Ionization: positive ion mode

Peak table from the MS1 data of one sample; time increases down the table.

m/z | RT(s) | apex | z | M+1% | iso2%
82.014 | 640 | 8.2e3 | - | - | -
265.903 | 640 | 4.7e3 | - | - | -
136.463 | 640 | 4.4e3 | - | - | -
233.965 | 640 | 3.3e3 | - | - | -
176.971 | 641 | 8.8e3 | - | - | -
189.960 | 641 | 4.8e3 | - | - | -
56.966 | 641 | 4.8e3 | - | - | -
325.873 | 641 | 3.9e3 | - | - | -
248.900 | 641 | 6.2e3 | - | - | -
123.040 | 641 | 1.6e4 | - | - | -
325.869 | 641 | 4.4e3 | - | - | -
257.975 | 642 | 4.5e3 | - | - | -
260.925 | 642 | 2.4e4 | - | - | -
167.013 | 642 | 2.1e4 | - | - | -
156.040 | 642 | 7.3e3 | - | - | -
237.907 | 642 | 6.3e3 | - | - | -
148.976 | 642 | 6.2e3 | - | - | -
73.532 | 642 | 5.0e3 | - | - | -
89.940 | 642 | 4.7e3 | - | - | -
315.876 | 642 | 3.4e3 | - | - | -
244.946 | 642 | 5.5e3 | - | - | -
168.024 | 642 | 4.3e3 | - | - | -
167.549 | 642 | 4.2e3 | - | - | -
171.992 | 643 | 1.5e4 | - | - | -
297.875 | 643 | 8.5e3 | - | - | -
272.936 | 643 | 8.2e3 | - | - | -
259.892 | 643 | 3.7e3 | - | - | -
236.939 | 643 | 1.0e4 | - | - | -
297.871 | 643 | 8.6e3 | - | - | -
226.955 | 643 | 3.6e3 | - | - | -
185.114 | 644 | 5.2e3 | - | - | -
256.954 | 644 | 3.8e3 | - | - | -
176.553 | 644 | 3.7e3 | - | - | -
160.986 | 645 | 5.4e3 | - | - | -
331.839 | 645 | 4.9e3 | - | - | -
203.917 | 645 | 3.4e3 | - | - | -
226.952 | 645 | 3.8e3 | - | - | -
322.871 | 646 | 3.3e3 | - | - | -
302.927 | 647 | 7.2e3 | - | - | -
168.023 | 647 | 3.5e3 | - | - | -
237.907 | 647 | 4.1e3 | - | - | -
261.898 | 648 | 5.3e3 | - | - | -
166.472 | 648 | 3.4e3 | - | - | -
237.910 | 648 | 3.2e3 | - | - | -
218.974 | 649 | 1.3e4 | - | - | -
115.977 | 649 | 6.0e3 | - | - | -
307.902 | 649 | 4.7e3 | - | - | -
252.971 | 650 | 3.2e3 | - | - | -
307.904 | 651 | 5.1e3 | - | - | -
210.934 | 651 | 3.6e3 | - | - | -
272.929 | 651 | 3.5e3 | - | - | -
202.999 | 651 | 3.5e3 | - | - | -
258.887 | 651 | 1.1e4 | - | - | -
231.904 | 651 | 3.6e3 | - | - | -
260.922 | 652 | 8.3e3 | - | - | -
175.535 | 653 | 3.3e3 | 2 | 21 | -
276.895 | 653 | 9.1e3 | - | - | -
199.976 | 653 | 4.1e3 | - | - | -
318.898 | 654 | 8.7e3 | - | - | -
248.900 | 654 | 5.9e3 | - | - | -
260.925 | 654 | 7.2e3 | - | - | -
152.996 | 654 | 3.9e3 | - | - | -
114.965 | 654 | 1.2e4 | - | - | -
259.895 | 654 | 9.2e3 | - | - | -
261.895 | 654 | 4.8e3 | - | - | -
252.971 | 654 | 3.5e3 | - | - | -
277.870 | 655 | 5.0e3 | - | - | -
246.864 | 655 | 3.5e3 | - | - | -
202.996 | 655 | 3.2e3 | - | - | -
166.469 | 655 | 4.7e3 | - | - | -
231.904 | 655 | 3.6e3 | - | - | -
234.946 | 656 | 7.8e3 | - | - | -
279.913 | 656 | 3.2e3 | - | - | -
232.927 | 656 | 4.0e3 | - | - | -
323.877 | 657 | 5.1e3 | - | - | -
261.898 | 657 | 4.9e3 | - | - | -
336.908 | 657 | 4.2e3 | - | - | -
272.929 | 657 | 3.3e3 | - | - | -
259.892 | 658 | 9.0e3 | - | - | -
155.988 | 658 | 4.8e3 | - | - | -
157.463 | 658 | 3.2e3 | - | - | -
334.870 | 658 | 6.4e3 | - | - | -
277.867 | 658 | 4.6e3 | - | - | -
246.861 | 658 | 3.8e3 | - | - | -
219.896 | 658 | 6.1e3 | - | - | -
195.959 | 659 | 5.4e3 | - | - | -
259.895 | 659 | 9.3e3 | - | - | -
72.937 | 659 | 3.8e3 | - | - | -
145.956 | 659 | 5.0e3 | - | - | -
88.952 | 660 | 2.5e4 | - | - | -
77.038 | 660 | 1.4e4 | - | - | -
131.085 | 660 | 1.1e4 | - | - | -
350.835 | 660 | 9.3e3 | - | - | -
231.905 | 660 | 8.1e3 | - | - | -
280.095 | 660 | 7.5e3 | - | - | -
368.844 | 660 | 5.7e3 | - | - | -
229.142 | 660 | 4.1e3 | - | - | -
287.889 | 660 | 2.0e4 | - | - | -
200.995 | 660 | 1.2e4 | - | - | -
234.946 | 660 | 7.2e3 | - | - | -
323.879 | 660 | 4.9e3 | - | - | -
255.942 | 661 | 1.1e4 | - | - | -
232.927 | 661 | 3.6e3 | - | - | -
218.974 | 661 | 7.6e3 | - | - | -
279.092 | 662 | 5.8e3 | - | - | -
295.880 | 662 | 3.9e3 | - | - | -
259.895 | 663 | 8.1e3 | - | - | -
176.970 | 663 | 4.3e3 | - | - | -
260.922 | 663 | 5.1e3 | - | - | -
248.900 | 663 | 5.1e3 | - | - | -
155.982 | 664 | 4.6e3 | - | - | -
272.933 | 664 | 3.4e3 | - | - | -
260.925 | 665 | 4.9e3 | - | - | -
193.926 | 665 | 3.5e3 | - | - | -
234.943 | 666 | 5.8e3 | - | - | -
97.968 | 666 | 1.8e4 | - | - | -
248.897 | 666 | 4.3e3 | - | - | -
305.900 | 667 | 5.1e3 | - | - | -
259.895 | 667 | 7.1e3 | - | - | -
355.040 | 668 | 4.5e3 | - | - | -
234.949 | 668 | 4.8e3 | - | - | -
325.915 | 668 | 3.3e3 | - | - | -
231.904 | 669 | 4.0e3 | - | - | -
248.900 | 671 | 4.4e3 | - | - | -
219.899 | 671 | 5.2e3 | - | - | -
260.925 | 671 | 4.9e3 | - | - | -
155.976 | 671 | 4.4e3 | - | - | -
261.898 | 672 | 4.4e3 | - | - | -
237.074 | 672 | 3.5e3 | - | - | -
184.002 | 672 | 3.3e3 | - | - | -
142.972 | 673 | 1.2e4 | - | - | -
290.945 | 674 | 3.8e3 | - | - | -
279.907 | 675 | 3.7e3 | - | - | -
232.927 | 676 | 4.2e3 | - | - | -
219.896 | 676 | 5.2e3 | - | - | -
259.895 | 676 | 4.5e3 | - | - | -
185.111 | 677 | 5.5e3 | - | - | -
234.946 | 677 | 3.2e3 | - | - | -
237.074 | 678 | 4.1e3 | - | - | -
248.897 | 678 | 3.4e3 | - | - | -
220.023 | 678 | 3.6e3 | - | - | -
272.933 | 678 | 3.2e3 | - | - | -
219.899 | 679 | 5.2e3 | - | - | -
260.925 | 680 | 4.2e3 | - | - | -
257.979 | 682 | 3.8e3 | - | - | -
259.895 | 682 | 3.4e3 | - | - | -
232.930 | 683 | 4.6e3 | - | - | -
231.907 | 683 | 3.8e3 | - | - | -
261.898 | 684 | 3.9e3 | - | - | -
279.910 | 686 | 3.7e3 | - | - | -
219.896 | 686 | 4.5e3 | - | - | -
231.904 | 686 | 4.0e3 | - | - | -
219.899 | 688 | 4.5e3 | - | - | -
279.907 | 689 | 4.0e3 | - | - | -
257.975 | 689 | 5.0e3 | - | - | -
287.889 | 689 | 4.1e3 | - | - | -
260.925 | 689 | 3.8e3 | - | - | -
219.896 | 690 | 4.3e3 | - | - | -
88.952 | 690 | 2.5e4 | - | - | -
77.038 | 690 | 2.1e4 | - | - | -
198.940 | 690 | 1.7e4 | - | - | -
188.919 | 690 | 1.1e4 | - | - | -
100.110 | 690 | 1.1e4 | - | - | -
350.836 | 690 | 1.0e4 | - | - | -
88.021 | 690 | 9.6e3 | - | - | -
86.956 | 690 | 9.6e3 | - | - | -
231.907 | 690 | 8.9e3 | - | - | -
252.043 | 690 | 5.6e3 | - | - | -
368.844 | 690 | 4.0e3 | - | - | -
365.843 | 690 | 3.6e3 | - | - | -
192.941 | 690 | 3.4e3 | - | - | -
236.939 | 690 | 8.0e3 | - | - | -
156.040 | 690 | 5.5e3 | - | - | -
145.000 | 691 | 3.3e3 | - | - | -
272.933 | 692 | 3.8e3 | - | - | -
261.895 | 693 | 3.5e3 | - | - | -
279.910 | 694 | 3.4e3 | - | - | -
257.979 | 694 | 4.6e3 | - | - | -
220.023 | 694 | 4.2e3 | - | - | -
219.896 | 694 | 4.1e3 | - | - | -
237.074 | 696 | 4.3e3 | - | - | -
218.977 | 697 | 3.8e3 | - | - | -
261.895 | 698 | 3.6e3 | - | - | -
236.936 | 698 | 6.4e3 | - | - | -
271.913 | 699 | 7.1e3 | - | - | -
220.023 | 700 | 4.6e3 | - | - | -
219.899 | 700 | 3.6e3 | - | - | -
145.000 | 700 | 3.2e3 | - | - | -
273.951 | 701 | 1.2e4 | - | - | -
162.006 | 701 | 3.5e3 | - | - | -
279.907 | 702 | 3.8e3 | - | - | -
257.979 | 702 | 4.9e3 | - | - | -
236.939 | 703 | 6.1e3 | - | - | -
219.896 | 703 | 3.5e3 | - | - | -
237.074 | 705 | 4.4e3 | - | - | -
273.955 | 706 | 1.2e4 | - | - | -
272.936 | 707 | 3.7e3 | - | - | -
272.933 | 709 | 4.0e3 | - | - | -
241.979 | 710 | 3.2e3 | - | - | -
231.907 | 710 | 4.8e3 | - | - | -
219.896 | 711 | 3.3e3 | - | - | -
236.936 | 711 | 5.5e3 | - | - | -
237.074 | 712 | 4.5e3 | - | - | -
218.977 | 713 | 3.5e3 | - | - | -
272.933 | 716 | 3.8e3 | - | - | -
176.558 | 716 | 3.3e3 | - | - | -
257.979 | 716 | 5.7e3 | - | - | -
218.974 | 718 | 3.6e3 | - | - | -
